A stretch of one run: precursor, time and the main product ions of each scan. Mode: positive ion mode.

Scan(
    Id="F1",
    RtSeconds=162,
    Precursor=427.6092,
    ions={86.0975: 0.133, 112.0479: 0.161, 113.0558: 0.086, 124.0743: 0.110, 136.0614: 1.000, 161.0624: 0.088, 166.0833: 0.097, 179.0751: 0.102, 211.1423: 0.085, 216.0868: 0.092, 217.1003: 0.113, 226.1152: 0.114, 235.1073: 0.105, 298.1501: 0.094, 329.1843: 0.113, 332.0779: 0.096, 357.7094: 0.094, 383.9179: 0.100}
)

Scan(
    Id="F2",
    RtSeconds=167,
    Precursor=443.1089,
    ions={81.0319: 0.221, 86.0588: 0.110, 105.0691: 0.116, 111.8585: 0.153, 112.0520: 0.113, 129.0987: 0.130, 136.0618: 0.437, 152.0575: 1.000, 158.0470: 0.142, 191.2151: 0.118, 209.0880: 0.113, 216.0832: 0.150, 242.1110: 0.118, 251.9929: 0.130, 305.0489: 0.120, 319.1423: 0.121, 369.9214: 0.121, 418.8272: 0.169}
)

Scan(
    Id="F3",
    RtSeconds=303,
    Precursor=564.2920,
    ions={158.0806: 0.201, 159.1057: 0.139, 187.1115: 0.133, 209.1263: 0.168, 213.1655: 0.215, 227.1476: 0.346, 241.2086: 0.227, 337.2524: 0.416, 402.2144: 0.125, 412.2825: 1.000, 413.2878: 0.209, 414.2832: 0.166, 430.2943: 0.260, 431.2893: 0.162, 431.3174: 0.135, 452.9211: 0.127, 504.2627: 0.517, 528.2131: 0.141}
)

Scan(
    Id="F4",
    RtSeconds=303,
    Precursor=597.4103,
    ions={132.1003: 0.498, 158.0808: 0.158, 201.8113: 0.172, 209.1324: 0.227, 226.0703: 0.160, 227.1458: 0.163, 302.1725: 0.163, 319.2430: 0.646, 320.2466: 0.251, 337.2526: 0.470, 338.2539: 0.296, 412.2870: 1.000, 413.2881: 0.554, 430.2966: 0.273, 466.3080: 0.224, 504.2609: 0.357, 504.3088: 0.222, 540.9066: 0.163}
)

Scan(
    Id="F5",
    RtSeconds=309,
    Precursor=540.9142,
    ions={153.0003: 0.160, 200.9543: 0.189, 202.9523: 0.203, 210.0652: 0.304, 352.9490: 0.673, 353.9534: 0.135, 354.9462: 0.752, 355.9476: 0.258, 356.9443: 0.104, 379.0330: 0.794, 380.0372: 0.203, 380.0702: 0.072, 381.0310: 1.000, 382.0344: 0.223, 383.0418: 0.086, 444.9366: 0.070, 538.9174: 0.403, 540.9120: 0.566}
)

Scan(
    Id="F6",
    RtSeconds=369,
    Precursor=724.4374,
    ions={119.0991: 0.057, 142.9330: 0.071, 243.0709: 0.060, 249.0325: 0.059, 268.2712: 0.057, 281.1390: 0.063, 310.2039: 0.055, 337.2945: 0.057, 398.9842: 0.055, 415.2268: 0.054, 437.1938: 1.000, 438.1963: 0.432, 439.1931: 0.104, 440.7406: 0.070, 453.1624: 0.076, 478.9726: 0.071, 516.9987: 0.058, 549.5821: 0.069}
)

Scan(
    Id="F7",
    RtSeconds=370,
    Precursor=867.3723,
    ions={164.0125: 0.021, 207.9945: 0.025, 279.1596: 0.021, 426.1780: 0.032, 437.1904: 0.129, 438.1943: 0.039, 438.6776: 0.021, 450.0708: 0.021, 453.1682: 1.000, 453.2662: 0.021, 454.1707: 0.245, 455.1671: 0.103, 456.1665: 0.044, 567.1490: 0.025, 591.3360: 0.020, 606.5577: 0.021, 608.5605: 0.021, 807.4526: 0.021}
)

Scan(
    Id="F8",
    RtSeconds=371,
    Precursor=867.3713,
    ions={179.1127: 0.141, 265.2651: 0.125, 383.2489: 0.129, 437.1946: 0.396, 453.1674: 1.000, 453.2520: 0.125, 454.1720: 0.418, 454.7174: 0.143, 456.2999: 0.115, 499.0739: 0.125, 540.9308: 0.109, 555.2872: 0.113, 557.1343: 0.109, 573.9484: 0.113, 591.5248: 0.139, 603.5493: 0.125, 606.6313: 0.115, 607.6157: 0.113}
)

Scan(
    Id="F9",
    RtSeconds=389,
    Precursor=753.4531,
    ions={184.0707: 0.109, 208.0060: 0.110, 264.2687: 0.106, 316.9518: 0.083, 337.1014: 0.146, 337.2381: 0.233, 338.1129: 0.099, 339.2494: 0.475, 340.2458: 0.081, 340.3095: 0.085, 361.2185: 0.094, 361.2705: 0.234, 417.1898: 0.095, 435.1334: 0.094, 437.1945: 1.000, 438.1992: 0.247, 439.1962: 0.200, 578.5145: 0.087}
)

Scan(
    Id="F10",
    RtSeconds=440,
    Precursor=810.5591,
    ions={89.0561: 0.087, 104.1056: 0.097, 133.0862: 0.139, 165.0886: 0.091, 177.1124: 0.118, 179.1047: 0.106, 184.0729: 1.000, 197.0508: 0.098, 208.0005: 0.136, 279.1624: 0.077, 317.2315: 0.076, 323.1967: 0.085, 334.3115: 0.078, 335.2729: 0.077, 352.2533: 0.081, 515.3192: 0.087, 543.9955: 0.104, 810.5500: 0.136}
)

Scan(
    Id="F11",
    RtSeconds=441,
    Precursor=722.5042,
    ions={89.0740: 0.077, 127.1264: 0.084, 133.0854: 0.148, 165.1651: 0.082, 184.0739: 1.000, 185.0764: 0.119, 191.1080: 0.099, 247.2024: 0.118, 285.9254: 0.075, 291.2321: 0.324, 301.2026: 0.079, 335.1222: 0.077, 335.2516: 0.099, 447.3143: 0.080, 706.4734: 0.084, 719.5901: 0.076, 720.5911: 0.137, 722.4983: 0.091}
)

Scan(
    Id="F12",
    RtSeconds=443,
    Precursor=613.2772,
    ions={92.0551: 0.062, 167.0684: 0.063, 273.1012: 0.062, 301.1430: 0.290, 302.1501: 0.084, 305.1269: 0.068, 309.1925: 0.064, 319.2209: 0.154, 319.2520: 0.121, 333.2021: 0.105, 333.2328: 0.096, 335.1252: 1.000, 335.2489: 0.104, 336.1258: 0.231, 337.2381: 0.110, 338.1342: 0.090, 359.3049: 0.066, 569.2753: 0.065}
)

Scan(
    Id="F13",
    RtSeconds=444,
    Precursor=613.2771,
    ions={89.0552: 0.147, 133.0813: 0.158, 149.0208: 0.270, 166.0629: 0.136, 243.0986: 0.134, 301.1407: 0.396, 306.0828: 0.136, 319.2238: 0.131, 320.2298: 0.138, 333.2340: 0.350, 334.2468: 0.147, 335.1263: 1.000, 335.2140: 0.412, 335.2544: 0.203, 336.1317: 0.180, 338.2537: 0.136, 341.3109: 0.169, 343.2232: 0.136}
)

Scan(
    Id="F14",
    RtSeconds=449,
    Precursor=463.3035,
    ions={95.0467: 0.087, 110.0703: 0.093, 147.1172: 0.092, 151.1101: 0.078, 169.0437: 0.104, 171.0683: 0.093, 183.0982: 0.081, 190.1007: 0.082, 207.0865: 0.101, 258.9315: 0.104, 262.9162: 0.102, 312.2657: 0.084, 337.1628: 0.076, 377.1939: 0.092, 381.4020: 0.102, 386.2700: 0.082, 405.2379: 0.092, 463.3012: 1.000}
)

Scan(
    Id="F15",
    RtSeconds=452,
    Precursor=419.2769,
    ions={95.0847: 0.082, 109.0998: 0.090, 111.0463: 0.098, 113.0390: 0.091, 113.0601: 0.079, 137.0628: 0.101, 152.1161: 0.079, 156.1808: 0.090, 170.0880: 0.082, 184.0679: 0.119, 187.0654: 0.099, 223.0025: 0.096, 241.1532: 0.142, 255.2282: 0.087, 281.2523: 0.085, 319.2667: 0.081, 333.1745: 0.096, 419.2753: 1.000}
)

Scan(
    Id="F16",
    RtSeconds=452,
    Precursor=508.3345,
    ions={81.0731: 0.225, 91.0548: 0.209, 111.1177: 0.213, 112.0458: 0.244, 121.0683: 0.200, 184.0742: 0.238, 184.1056: 0.187, 196.0947: 0.203, 218.1286: 0.203, 254.2891: 0.181, 255.1520: 0.197, 293.2112: 0.197, 293.2861: 0.251, 319.1530: 0.216, 324.2585: 0.181, 336.3529: 0.191, 367.3247: 0.479, 508.3327: 1.000}
)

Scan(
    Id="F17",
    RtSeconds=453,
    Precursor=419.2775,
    ions={86.0939: 0.090, 112.0480: 0.069, 125.0021: 0.086, 175.0733: 0.086, 178.1456: 0.073, 184.0761: 0.068, 208.1121: 0.077, 209.1313: 0.094, 222.1279: 0.096, 236.1022: 0.068, 263.2390: 0.087, 277.1804: 0.077, 293.3033: 0.089, 357.2363: 0.077, 357.2739: 0.069, 359.2831: 0.082, 375.3244: 0.071, 419.2768: 1.000}
)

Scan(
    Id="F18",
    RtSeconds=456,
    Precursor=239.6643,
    ions={85.0292: 0.404, 106.0698: 0.497, 113.0601: 0.466, 129.1357: 0.366, 131.0674: 0.391, 143.0708: 0.385, 145.0534: 0.435, 146.0991: 0.428, 151.1174: 0.379, 157.0863: 0.391, 165.1037: 0.385, 167.0660: 0.360, 174.0832: 0.466, 182.0991: 0.360, 193.1247: 0.435, 196.1030: 0.373, 204.1158: 0.857, 218.1335: 1.000}
)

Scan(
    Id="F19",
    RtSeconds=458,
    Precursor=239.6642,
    ions={95.0822: 0.522, 117.0556: 0.443, 118.0673: 0.338, 123.0600: 0.711, 132.0796: 0.403, 137.0760: 0.413, 150.0781: 0.328, 151.0840: 0.358, 167.0742: 0.443, 175.0847: 0.323, 189.0996: 0.373, 190.1005: 0.363, 191.0747: 0.368, 198.1121: 0.358, 203.1112: 0.423, 204.1175: 0.891, 214.0782: 0.328, 218.1346: 1.000}
)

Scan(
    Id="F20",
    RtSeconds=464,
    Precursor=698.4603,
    ions={149.1278: 0.108, 183.8389: 0.105, 184.0743: 1.000, 237.1266: 0.120, 239.1419: 0.107, 254.1118: 0.095, 265.2625: 0.096, 298.1608: 0.095, 327.2869: 0.105, 343.2458: 0.107, 363.2629: 0.105, 371.1881: 0.105, 400.2203: 0.102, 403.2682: 0.100, 428.8167: 0.102, 592.4097: 0.110, 606.3804: 0.096, 664.4598: 0.108}
)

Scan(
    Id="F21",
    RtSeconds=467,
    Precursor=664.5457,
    ions={87.0445: 0.150, 264.2717: 0.201, 300.2614: 0.167, 321.2017: 0.443, 321.2409: 0.638, 322.2468: 0.173, 324.2645: 0.152, 347.2454: 0.141, 359.2242: 0.191, 363.2455: 0.165, 363.2957: 0.242, 365.1400: 0.139, 365.1784: 0.197, 365.2316: 0.221, 366.2994: 1.000, 367.2043: 0.148, 367.3036: 0.201, 379.2468: 0.152}
)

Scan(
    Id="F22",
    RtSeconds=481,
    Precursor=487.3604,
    ions={101.8785: 0.058, 125.0685: 0.070, 137.1280: 0.066, 140.0696: 0.061, 142.9925: 0.062, 181.0866: 0.073, 184.9536: 0.061, 193.1222: 0.061, 248.1425: 0.056, 262.1114: 0.068, 298.1917: 0.067, 305.2456: 0.060, 307.2423: 0.069, 315.1884: 0.058, 361.2827: 0.072, 398.2780: 0.054, 471.4332: 0.058, 487.3598: 1.000}
)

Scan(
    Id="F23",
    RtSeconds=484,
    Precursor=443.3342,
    ions={83.0468: 0.049, 98.0627: 0.056, 105.0713: 0.101, 153.0150: 0.051, 173.1351: 0.056, 184.0708: 0.071, 196.0922: 0.055, 197.0786: 0.049, 198.1266: 0.050, 243.1332: 0.049, 245.1956: 0.051, 250.1979: 0.054, 286.1812: 0.057, 325.2154: 0.050, 327.2943: 0.049, 368.3333: 0.055, 380.4601: 0.054, 443.3370: 1.000}
)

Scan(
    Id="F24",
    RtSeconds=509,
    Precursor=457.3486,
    ions={132.0971: 0.077, 135.1218: 0.074, 158.1569: 0.082, 179.1044: 0.063, 184.0781: 0.084, 190.1254: 0.066, 210.0923: 0.065, 221.0417: 0.074, 245.2232: 0.066, 254.2795: 0.131, 316.6826: 0.077, 325.3091: 0.092, 383.3651: 0.067, 390.3792: 0.082, 403.3276: 0.066, 411.2625: 0.071, 438.3411: 0.089, 457.3500: 1.000}
)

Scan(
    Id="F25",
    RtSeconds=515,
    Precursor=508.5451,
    ions={88.0751: 0.033, 104.9531: 0.031, 138.0895: 0.034, 140.0838: 0.030, 157.0816: 0.029, 184.0762: 0.034, 207.0668: 0.029, 240.2776: 0.038, 248.2116: 0.031, 256.2673: 0.056, 268.2878: 0.029, 268.3106: 0.030, 282.3438: 0.031, 310.1447: 0.030, 353.0559: 0.033, 451.3378: 0.051, 492.5737: 0.034, 508.5442: 1.000}
)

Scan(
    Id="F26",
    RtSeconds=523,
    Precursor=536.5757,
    ions={104.1055: 0.096, 123.0579: 0.079, 142.0787: 0.076, 162.9017: 0.077, 179.1018: 0.081, 208.9759: 0.083, 232.0995: 0.096, 256.0990: 0.079, 262.2624: 0.091, 284.2906: 0.134, 284.9010: 0.081, 294.2093: 0.076, 309.1334: 0.072, 338.3319: 0.076, 422.3330: 0.077, 501.5140: 0.072, 534.5917: 0.073, 536.5749: 1.000}
)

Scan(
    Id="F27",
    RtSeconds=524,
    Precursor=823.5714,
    ions={125.0039: 0.140, 136.1047: 0.097, 138.0536: 0.093, 177.1134: 0.115, 184.0731: 1.000, 185.0761: 0.136, 186.0770: 0.113, 204.0860: 0.110, 345.0117: 0.093, 353.3094: 0.108, 413.9760: 0.105, 495.5667: 0.107, 508.5766: 0.110, 565.5448: 0.099, 637.3546: 0.110, 766.5466: 0.094, 820.6437: 0.110, 823.5742: 0.547}
)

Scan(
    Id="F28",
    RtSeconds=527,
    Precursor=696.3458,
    ions={189.1674: 0.063, 238.8006: 0.059, 337.0218: 0.065, 344.2552: 0.048, 359.2639: 0.078, 485.9013: 0.054, 525.1835: 0.230, 526.1801: 0.129, 581.2427: 0.492, 582.2541: 0.104, 637.3044: 0.571, 637.3884: 0.071, 638.3091: 0.123, 659.2869: 1.000, 659.7859: 0.049, 660.2928: 0.118, 679.2623: 0.050, 694.6417: 0.049}
)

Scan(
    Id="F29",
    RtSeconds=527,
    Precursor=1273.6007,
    ions={255.1361: 0.100, 283.0252: 0.093, 311.1182: 0.105, 421.3410: 0.098, 447.3545: 0.097, 512.1872: 0.097, 519.3197: 0.090, 578.5810: 0.085, 581.2404: 0.124, 581.2904: 0.119, 637.3036: 1.000, 638.3051: 0.557, 639.3082: 0.195, 675.2706: 0.081, 702.5752: 0.088, 760.6038: 0.085, 864.6958: 0.100, 879.7538: 0.092}
)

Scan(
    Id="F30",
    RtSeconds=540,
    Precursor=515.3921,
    ions={71.9571: 0.113, 95.0836: 0.122, 122.0830: 0.122, 132.0980: 0.110, 163.1497: 0.110, 165.1087: 0.094, 167.9793: 0.093, 172.1136: 0.094, 201.0750: 0.115, 245.0831: 0.101, 255.1455: 0.108, 256.1212: 0.101, 277.2330: 0.101, 283.1087: 0.113, 285.2433: 0.098, 494.5493: 0.163, 512.5562: 0.112, 515.3929: 1.000}
)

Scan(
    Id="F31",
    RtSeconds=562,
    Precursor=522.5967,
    ions={101.0713: 0.037, 107.0856: 0.026, 115.0875: 0.029, 141.1324: 0.028, 150.9976: 0.029, 184.0741: 0.028, 211.1018: 0.028, 217.1606: 0.032, 225.2431: 0.026, 233.0452: 0.026, 270.3190: 0.046, 272.1724: 0.027, 326.3089: 0.028, 464.5393: 0.026, 475.3484: 0.027, 520.4070: 0.026, 520.5851: 0.075, 522.5964: 1.000}
)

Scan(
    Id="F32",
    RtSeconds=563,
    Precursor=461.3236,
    ions={95.0874: 0.117, 108.0877: 0.113, 119.0795: 0.104, 121.0945: 0.113, 125.1239: 0.145, 130.0884: 0.143, 135.0986: 0.156, 149.0257: 0.107, 151.1516: 0.104, 283.2827: 0.113, 296.2893: 0.102, 306.2532: 0.119, 331.2252: 0.119, 345.3144: 0.115, 377.3329: 0.136, 380.2151: 0.102, 445.3595: 0.122, 461.3247: 1.000}
)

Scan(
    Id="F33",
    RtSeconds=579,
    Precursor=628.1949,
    ions={167.0550: 0.161, 223.0658: 0.335, 224.0597: 0.113, 226.0459: 0.097, 266.9964: 0.140, 268.9767: 0.122, 281.0529: 0.116, 285.0112: 0.274, 299.0644: 0.135, 300.0631: 0.120, 355.0705: 1.000, 356.0677: 0.378, 357.0670: 0.234, 359.0333: 0.107, 360.0275: 0.118, 371.1034: 0.192, 372.0994: 0.117, 430.0882: 0.103}
)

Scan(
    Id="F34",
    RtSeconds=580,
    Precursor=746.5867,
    ions={95.0861: 0.026, 113.1384: 0.022, 135.1180: 0.024, 184.0740: 1.000, 185.0762: 0.094, 186.0742: 0.028, 247.2397: 0.023, 267.2651: 0.053, 308.2933: 0.033, 495.5801: 0.022, 603.5331: 0.050, 604.5380: 0.028, 605.5488: 0.435, 606.5501: 0.184, 607.5576: 0.037, 744.5902: 0.021}
)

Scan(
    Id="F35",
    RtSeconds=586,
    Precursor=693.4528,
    ions={125.0998: 0.074, 164.1115: 0.076, 184.0792: 0.123, 187.0598: 0.091, 265.3326: 0.079, 283.1789: 0.076, 286.3084: 0.106, 292.2961: 0.095, 348.0829: 0.091, 351.2583: 0.106, 361.3048: 0.074, 494.5625: 0.097, 505.3551: 0.209, 551.5172: 0.097, 687.6492: 0.094, 691.4547: 0.082, 691.5124: 0.107, 693.4545: 1.000}
)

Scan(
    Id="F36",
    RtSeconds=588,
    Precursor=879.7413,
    ions={99.1204: 0.234, 184.0715: 1.000, 185.0766: 0.323, 282.2932: 0.194, 475.4117: 0.251, 494.5656: 0.434, 495.5681: 0.240, 524.7286: 0.231, 575.5004: 0.317, 576.5146: 0.274, 577.5201: 0.383, 603.5256: 0.231, 605.5458: 0.220, 631.4614: 0.217, 691.6538: 0.214, 876.6851: 0.191, 877.7018: 0.214, 879.7381: 0.769}
)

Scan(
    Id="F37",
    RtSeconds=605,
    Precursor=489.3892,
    ions={89.0384: 0.667, 109.0675: 0.632, 118.0882: 0.919, 124.0878: 0.609, 131.0857: 0.655, 140.0766: 0.931, 184.0733: 0.621, 191.1108: 0.724, 201.1344: 0.678, 235.2111: 0.609, 261.2720: 0.851, 275.2839: 0.759, 298.2774: 0.736, 331.2653: 0.644, 343.2640: 0.632, 353.2610: 0.644, 445.3625: 1.000, 489.3893: 0.828}
)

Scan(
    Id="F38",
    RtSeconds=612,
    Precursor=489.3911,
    ions={91.0567: 0.320, 93.0747: 0.325, 97.0691: 0.305, 110.0746: 0.360, 124.0850: 0.518, 161.0197: 0.335, 208.1063: 0.310, 221.1572: 0.330, 264.0870: 0.457, 319.1449: 0.837, 321.3088: 0.345, 375.2077: 1.000, 389.3394: 0.320, 428.5038: 0.345, 444.3983: 0.305, 486.3926: 0.401, 487.4064: 0.574, 489.3885: 0.782}
)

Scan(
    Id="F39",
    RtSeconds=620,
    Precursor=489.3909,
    ions={114.0028: 0.525, 124.0874: 0.983, 147.0764: 0.551, 174.0910: 0.534, 193.1222: 0.551, 267.1234: 0.542, 267.1916: 0.517, 270.2448: 0.618, 270.3151: 0.492, 305.1831: 0.525, 343.2605: 0.568, 431.3808: 0.508, 437.1053: 0.585, 443.3732: 0.763, 486.5087: 1.000, 487.2523: 0.568, 487.4053: 1.000, 489.3968: 0.720}
)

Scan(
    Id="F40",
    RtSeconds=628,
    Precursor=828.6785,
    ions={87.1021: 0.034, 105.0691: 0.031, 111.1198: 0.033, 117.0945: 0.046, 124.9973: 0.040, 184.0737: 1.000, 185.0740: 0.045, 186.0799: 0.037, 204.0883: 0.031, 229.2076: 0.063, 313.2679: 0.035, 321.2268: 0.033, 472.3500: 0.037, 683.7305: 0.035, 689.6439: 0.106, 824.5663: 0.035, 826.6678: 0.038, 828.6746: 0.031}
)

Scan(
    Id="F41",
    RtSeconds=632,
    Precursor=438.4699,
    ions={88.0732: 0.082, 105.0692: 0.056, 119.0884: 0.055, 132.1051: 0.061, 149.1351: 0.110, 151.1641: 0.055, 159.1236: 0.056, 200.1997: 0.056, 214.2155: 0.105, 214.2563: 0.068, 217.1102: 0.055, 226.2518: 0.091, 242.2515: 0.122, 242.2890: 0.065, 375.3193: 0.053, 396.4238: 0.061, 419.3935: 0.076, 438.4673: 1.000}
)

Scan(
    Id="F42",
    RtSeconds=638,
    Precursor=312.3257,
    ions={91.0530: 0.124, 98.0958: 0.135, 102.0934: 0.166, 115.0537: 0.127, 124.0923: 0.127, 137.1351: 0.157, 148.0859: 0.124, 171.9993: 0.131, 172.0833: 0.140, 174.1122: 0.146, 213.1173: 0.144, 224.1293: 0.124, 227.1641: 0.144, 229.0966: 0.127, 254.1368: 0.127, 268.2976: 0.138, 282.1736: 0.133, 312.3260: 1.000}
)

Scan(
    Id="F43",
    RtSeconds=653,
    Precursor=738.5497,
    ions={95.0817: 0.040, 98.1059: 0.060, 118.0839: 0.048, 183.1091: 0.044, 184.0738: 0.217, 194.0791: 0.050, 211.1830: 0.040, 247.2353: 0.039, 287.3153: 0.042, 299.0573: 0.068, 347.2086: 0.039, 480.5533: 0.047, 482.5244: 0.070, 519.3835: 0.042, 601.5237: 0.039, 681.4352: 0.046, 736.5875: 0.046, 738.5481: 1.000}
)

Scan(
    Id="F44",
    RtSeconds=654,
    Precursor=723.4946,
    ions={81.0320: 0.064, 113.0707: 0.067, 184.0735: 0.464, 185.0763: 0.130, 495.2634: 0.483, 496.2675: 0.206, 551.3301: 0.369, 552.3283: 0.184, 607.3914: 0.478, 608.3981: 0.196, 663.4520: 0.284, 663.5610: 0.078, 664.4586: 0.226, 665.4573: 0.078, 666.4833: 0.074, 685.4349: 1.000, 686.4436: 0.202, 687.4416: 0.067}
)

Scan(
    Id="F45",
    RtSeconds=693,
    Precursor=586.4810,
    ions={101.0754: 0.058, 125.0994: 0.074, 126.1287: 0.066, 133.1052: 0.055, 165.1165: 0.106, 184.0705: 0.060, 211.1569: 0.078, 217.1579: 0.079, 269.1607: 0.060, 320.2654: 0.054, 417.2665: 0.055, 485.3625: 0.061, 560.4086: 0.056, 566.5190: 0.060, 571.5316: 0.060, 583.5751: 0.067, 584.5721: 0.058, 586.4814: 1.000}
)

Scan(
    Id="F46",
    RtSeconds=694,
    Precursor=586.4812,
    ions={86.0957: 0.078, 101.0674: 0.078, 111.1177: 0.099, 132.0991: 0.102, 135.1126: 0.094, 144.0784: 0.078, 187.1089: 0.077, 191.1410: 0.091, 192.1785: 0.097, 209.0794: 0.077, 244.1443: 0.084, 291.2302: 0.104, 318.1489: 0.107, 342.3107: 0.080, 452.3336: 0.083, 485.3320: 0.078, 541.4990: 0.081, 586.4766: 1.000}
)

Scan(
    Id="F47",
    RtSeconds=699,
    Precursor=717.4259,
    ions={119.0839: 0.094, 136.0848: 0.096, 144.1428: 0.093, 184.0733: 0.314, 193.1598: 0.116, 221.1586: 0.090, 243.1298: 0.114, 243.1546: 0.107, 249.1893: 0.107, 289.2559: 0.091, 363.1718: 0.143, 441.2162: 0.131, 494.5663: 0.139, 497.2787: 1.000, 498.2813: 0.530, 499.2880: 0.101, 501.0914: 0.090, 717.4307: 0.161}
)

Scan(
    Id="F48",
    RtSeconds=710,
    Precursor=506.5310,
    ions={107.0857: 0.390, 135.1192: 0.450, 163.1505: 0.370, 240.2700: 0.635, 252.2653: 0.400, 254.2865: 0.490, 256.2648: 0.955, 256.2946: 0.485, 268.2998: 0.380, 270.2761: 0.370, 282.3145: 0.960, 286.3071: 0.335, 316.2972: 0.370, 415.1579: 0.360, 465.4056: 0.350, 492.5499: 1.000, 504.5146: 0.840, 506.5266: 0.775}
)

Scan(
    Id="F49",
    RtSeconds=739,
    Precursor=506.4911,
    ions={97.1024: 0.338, 203.1637: 0.389, 221.1365: 0.366, 254.2822: 0.750, 256.2675: 0.556, 258.2774: 0.389, 264.2709: 0.417, 282.3156: 0.718, 286.3077: 0.750, 447.3013: 0.843, 448.3114: 0.333, 449.1898: 0.338, 449.3583: 0.333, 458.3613: 0.361, 469.3791: 0.407, 492.5499: 1.000, 503.4861: 0.389, 504.5177: 0.847}
)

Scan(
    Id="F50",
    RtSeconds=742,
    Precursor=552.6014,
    ions={213.2481: 0.148, 239.0378: 0.161, 254.2824: 0.624, 255.2862: 0.312, 264.2694: 0.303, 282.3162: 0.978, 283.3259: 0.252, 284.3281: 0.195, 339.3904: 0.148, 419.3167: 0.153, 492.5456: 0.226, 494.5334: 0.277, 520.5718: 0.221, 534.5587: 0.279, 550.4427: 0.177, 550.6324: 1.000, 550.6921: 0.168, 550.7040: 0.150}
)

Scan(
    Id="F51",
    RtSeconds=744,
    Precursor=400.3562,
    ions={81.0679: 0.088, 109.0988: 0.134, 118.0905: 0.072, 157.1040: 0.071, 187.1446: 0.071, 189.1677: 0.072, 210.0841: 0.080, 242.1548: 0.079, 245.1739: 0.073, 259.1936: 0.117, 264.2722: 0.074, 268.3009: 0.131, 338.3033: 0.079, 339.2949: 0.071, 340.1192: 0.074, 386.3529: 0.072, 398.1176: 0.084, 400.3568: 1.000}
)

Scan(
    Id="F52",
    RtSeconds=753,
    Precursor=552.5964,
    ions={112.1149: 0.141, 121.0986: 0.103, 163.1475: 0.098, 226.2508: 0.163, 227.2460: 0.095, 241.2019: 0.107, 254.2797: 0.422, 266.2833: 0.147, 268.2972: 0.127, 281.2516: 0.104, 282.3159: 0.503, 283.3218: 0.153, 482.5407: 0.094, 493.5468: 0.127, 494.5461: 0.095, 534.5673: 0.212, 535.5836: 0.092, 550.6255: 1.000}
)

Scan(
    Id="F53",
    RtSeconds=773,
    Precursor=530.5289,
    ions={102.0732: 0.190, 106.0863: 0.196, 109.1049: 0.203, 110.0808: 0.219, 123.0845: 0.206, 124.0878: 0.186, 219.1368: 0.193, 227.1448: 0.222, 227.1928: 0.203, 252.2740: 0.186, 270.3133: 0.196, 309.2140: 0.209, 460.5001: 0.177, 464.0214: 0.219, 484.3080: 0.180, 525.4260: 0.190, 528.5493: 0.464, 530.5255: 1.000}
)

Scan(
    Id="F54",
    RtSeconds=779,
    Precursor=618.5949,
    ions={110.0558: 0.114, 111.0716: 0.114, 114.0898: 0.121, 195.0968: 0.134, 235.1807: 0.132, 247.1259: 0.108, 252.2662: 0.368, 264.2684: 1.000, 273.2233: 0.118, 282.2777: 0.195, 337.1012: 0.112, 359.3358: 0.153, 449.1687: 0.121, 489.4750: 0.158, 493.3394: 0.118, 549.4146: 0.129, 601.5743: 0.108, 618.5933: 0.274}
)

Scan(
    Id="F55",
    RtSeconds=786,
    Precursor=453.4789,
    ions={85.1040: 0.124, 86.1052: 0.100, 101.0757: 0.101, 107.8877: 0.087, 128.1531: 0.090, 158.1925: 0.090, 186.2202: 0.190, 226.2520: 0.220, 228.2613: 0.096, 242.2810: 0.169, 254.2853: 0.113, 255.2957: 0.094, 270.3238: 0.096, 271.2430: 0.089, 272.3008: 0.090, 291.1599: 0.091, 436.4886: 0.123, 453.4791: 1.000}
)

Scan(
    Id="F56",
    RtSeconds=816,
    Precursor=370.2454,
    ions={112.0837: 0.180, 118.9192: 0.334, 124.0866: 1.000, 127.8604: 0.163, 157.0366: 0.154, 165.1089: 0.160, 172.8605: 0.160, 190.0927: 0.226, 199.0621: 0.180, 210.9289: 0.240, 223.9536: 0.174, 236.8751: 0.157, 258.9030: 0.200, 268.8870: 0.209, 302.8332: 0.180, 305.8606: 0.171, 313.8628: 0.157, 330.8385: 0.166}
)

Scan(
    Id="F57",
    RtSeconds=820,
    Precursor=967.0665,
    ions={138.0512: 0.085, 187.1387: 0.084, 344.9710: 0.081, 381.1110: 0.102, 720.3577: 0.083, 725.7883: 0.084, 737.1155: 0.101, 755.6444: 0.083, 762.6273: 0.085, 792.0322: 0.081, 799.6923: 0.083, 801.3796: 0.108, 850.6543: 0.084, 922.0080: 1.000, 922.1036: 0.134, 923.0122: 0.204, 924.0143: 0.095, 959.8791: 0.096}
)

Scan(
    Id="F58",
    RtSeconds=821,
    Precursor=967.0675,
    ions={151.0345: 0.058, 248.9149: 0.068, 328.9070: 0.071, 468.3177: 0.067, 482.9659: 0.068, 563.7219: 0.058, 603.1108: 0.059, 727.2249: 0.059, 729.9614: 0.091, 778.3864: 0.060, 783.0296: 0.104, 798.7378: 0.089, 806.3681: 0.073, 825.0516: 0.058, 841.8829: 0.064, 898.1086: 0.093, 922.0082: 1.000, 923.0106: 0.288}
)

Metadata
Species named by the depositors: Pseudomonas aeruginosa group
Acquired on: maXis
Setting: pH 5.5
Health: cystic fibrosis
Material: sputum culture in artificial CF medium
Title: WinCF pH Experiments
